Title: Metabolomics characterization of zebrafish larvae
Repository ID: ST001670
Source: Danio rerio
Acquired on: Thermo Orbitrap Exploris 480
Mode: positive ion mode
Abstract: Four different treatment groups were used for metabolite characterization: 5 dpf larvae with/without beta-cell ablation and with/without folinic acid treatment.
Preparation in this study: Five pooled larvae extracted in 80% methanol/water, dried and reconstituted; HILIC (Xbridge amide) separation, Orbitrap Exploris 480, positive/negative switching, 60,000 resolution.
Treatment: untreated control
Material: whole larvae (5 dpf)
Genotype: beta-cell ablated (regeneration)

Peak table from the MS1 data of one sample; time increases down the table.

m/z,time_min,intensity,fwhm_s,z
221.117,2.29,2.7e5,9,-
427.353,2.29,2.4e5,4,-
269.175,2.29,2.4e5,10,-
293.175,2.29,2.2e5,11,1
222.103,2.29,2.2e5,4,-
251.164,2.29,2.0e5,16,-
279.195,2.29,1.9e5,11,-
297.082,2.29,1.9e5,11,-
307.190,2.29,1.8e5,11,-
291.195,2.29,1.7e5,11,-
640.442,2.29,1.7e5,6,-
622.406,2.29,1.7e5,7,-
255.196,2.29,1.6e5,7,-
300.217,2.29,1.5e5,8,-
279.159,2.29,1.5e5,17,-
293.211,2.29,1.4e5,16,-
232.170,2.29,1.3e5,7,-
415.321,2.29,1.3e5,5,-
294.137,2.29,1.3e5,9,-
323.222,2.29,1.2e5,11,-
223.112,2.29,1.1e5,8,-
392.254,2.29,1.1e5,6,-
304.175,2.29,1.0e5,21,-
344.207,2.29,1.0e5,14,-
298.201,2.29,1.0e5,7,-
302.160,2.29,1.0e5,11,-
330.228,2.29,9.9e4,16,-
316.248,2.29,9.5e4,7,-
275.164,2.29,9.1e4,7,-
473.266,2.29,9.1e4,6,-
301.216,2.29,8.7e4,6,-
291.232,2.29,8.4e4,5,-
305.247,2.29,8.4e4,3,-
712.492,2.29,7.8e4,9,-
295.190,2.30,6.3e5,7,-
297.243,2.30,3.4e5,8,-
269.086,2.30,3.1e5,6,-
257.057,2.30,2.0e5,4,-
258.170,2.30,1.9e5,12,-
274.084,2.30,1.8e5,5,-
345.185,2.30,1.8e5,9,-
299.185,2.30,1.8e5,10,-
432.236,2.30,1.7e5,6,1
323.185,2.30,1.5e5,11,-
236.128,2.30,1.4e5,5,-
297.206,2.30,1.3e5,11,-
327.217,2.30,1.3e5,16,-
309.170,2.30,1.0e5,16,-
221.190,2.30,1.0e5,8,-
249.149,2.30,9.3e4,14,-
326.232,2.30,8.7e4,8,-
838.558,2.30,7.8e4,6,-
277.180,2.31,6.0e5,6,-
339.253,2.31,3.9e5,11,1
253.180,2.31,2.9e5,11,-
415.212,2.31,2.9e5,7,1
97.835,2.31,2.6e5,3,-
288.217,2.31,2.3e5,8,-
239.082,2.31,2.0e5,7,-
209.117,2.31,1.9e5,11,-
251.201,2.31,1.7e5,18,-
237.185,2.31,1.5e5,15,-
366.249,2.31,1.5e5,7,-
256.154,2.31,1.4e5,7,-
317.026,2.31,1.3e5,6,-
270.170,2.31,1.2e5,7,-
321.242,2.31,1.2e5,12,-
201.033,2.31,1.1e5,5,-
324.184,2.31,9.7e4,15,-
284.186,2.31,9.3e4,12,-
265.216,2.31,9.1e4,9,-
283.227,2.31,9.0e4,11,-
358.259,2.31,8.3e4,9,-
366.300,2.31,7.5e4,7,-
333.206,2.31,7.4e4,5,-
250.180,2.32,3.7e5,7,1
302.150,2.32,3.0e5,5,-
334.053,2.32,2.1e5,7,-
187.126,2.32,2.0e5,8,-
249.185,2.32,1.8e5,12,-
292.227,2.32,1.5e5,9,-
330.181,2.32,1.4e5,5,-
241.180,2.32,1.4e5,9,-
282.243,2.32,1.3e5,6,-
179.107,2.32,1.3e5,24,-
286.201,2.32,1.2e5,9,-
308.207,2.32,1.1e5,14,-
311.179,2.34,4.6e5,5,1
256.227,2.34,3.5e5,7,-
253.144,2.34,2.1e5,9,-
165.078,2.34,1.7e5,5,-
300.180,2.34,1.7e5,9,-
232.137,2.34,1.3e5,6,-
382.244,2.34,1.0e5,3,-
314.196,2.34,1.0e5,15,-
178.036,2.34,9.4e4,3,-
319.227,2.34,9.3e4,11,-
330.191,2.34,8.8e4,16,-
321.206,2.34,7.8e4,12,-
302.233,2.35,5.1e5,8,1
171.138,2.35,4.8e5,7,-
166.086,2.35,4.4e5,7,-
426.306,2.35,3.3e5,6,1
272.185,2.35,2.9e5,7,-
281.175,2.35,2.6e5,14,-
277.201,2.35,2.1e5,6,-
212.118,2.35,2.1e5,5,-
327.134,2.35,1.9e5,5,-
292.121,2.35,1.6e5,7,-
237.149,2.35,1.5e5,16,-
258.206,2.35,1.4e5,9,-
331.131,2.35,1.3e5,5,-
297.170,2.35,1.2e5,14,-
324.202,2.35,1.1e5,3,-
332.280,2.35,1.1e5,7,-
307.248,2.35,9.6e4,7,-
320.243,2.35,8.8e4,3,-
235.133,2.35,8.8e4,13,-
239.201,2.35,8.4e4,10,-
341.196,2.35,8.3e4,14,-
203.179,2.35,7.7e4,3,-
219.174,2.35,7.5e4,10,-
484.348,2.35,7.3e4,3,-
270.243,2.36,5.6e5,7,1
294.227,2.36,4.8e5,6,-
271.101,2.36,4.8e5,5,-
193.159,2.36,4.5e5,7,-
242.211,2.36,4.4e5,6,-
255.159,2.36,4.1e5,7,1
173.154,2.36,3.8e5,5,-
271.190,2.36,3.1e5,10,-
310.238,2.36,2.8e5,7,-
432.253,2.36,2.2e5,6,-
97.947,2.36,2.1e5,7,-
235.169,2.36,1.5e5,12,-
351.238,2.36,1.5e5,5,-
181.122,2.36,1.3e5,15,-
244.191,2.36,1.2e5,7,-
223.169,2.36,1.2e5,16,-
283.154,2.36,1.2e5,19,-
230.139,2.36,1.2e5,12,-
165.164,2.36,1.1e5,3,-
546.364,2.36,1.0e5,3,-
192.138,2.36,1.0e5,3,-
257.138,2.36,9.8e4,11,-
233.226,2.36,9.7e4,7,-
354.285,2.36,9.2e4,22,-
191.179,2.36,8.5e4,7,-
207.174,2.36,7.8e4,5,-
205.122,2.36,7.3e4,15,-
368.264,2.37,7.0e5,5,1
400.306,2.37,6.2e5,6,1
211.169,2.37,5.4e5,6,1
775.652,2.37,4.3e5,10,-
97.836,2.37,4.3e5,5,-
267.159,2.37,3.3e5,12,-
175.148,2.37,3.0e5,7,-
277.216,2.37,2.2e5,14,-
302.196,2.37,2.1e5,11,-
341.316,2.37,1.9e5,7,-
254.212,2.37,1.6e5,7,-
239.139,2.37,1.4e5,5,-
284.222,2.37,1.4e5,9,-
229.180,2.37,1.3e5,7,-
252.232,2.37,1.3e5,5,-
271.154,2.37,1.3e5,13,-
383.279,2.37,1.3e5,7,-
123.080,2.37,1.2e5,15,-
316.175,2.37,1.2e5,14,-
852.518,2.37,1.1e5,6,-
418.235,2.37,1.0e5,5,-
788.665,2.37,1.0e5,10,-
281.247,2.37,1.0e5,7,-
324.275,2.37,9.5e4,5,-
315.253,2.37,8.8e4,12,-
172.170,2.37,8.6e4,3,-
414.321,2.37,7.9e4,9,-
414.285,2.37,7.2e4,7,-
584.605,2.38,6.7e5,9,-
183.078,2.38,5.9e5,5,-
330.058,2.38,4.7e5,5,-
278.248,2.38,4.4e5,7,1
583.602,2.38,4.1e5,9,-
253.155,2.38,4.1e5,7,1
294.264,2.38,3.5e5,7,-
226.180,2.38,3.5e5,8,-
308.280,2.38,3.3e5,8,-
774.649,2.38,2.9e5,11,-
263.237,2.38,2.9e5,11,-
332.235,2.38,2.7e5,7,1
277.237,2.38,2.4e5,7,-
279.093,2.38,2.2e5,11,-
314.269,2.38,2.1e5,10,-
261.221,2.38,1.9e5,7,-
246.170,2.38,1.9e5,9,-
158.154,2.38,1.9e5,8,-
195.138,2.38,1.8e5,16,-
582.599,2.38,1.8e5,9,-
239.128,2.38,1.8e5,10,-
167.107,2.38,1.7e5,9,-
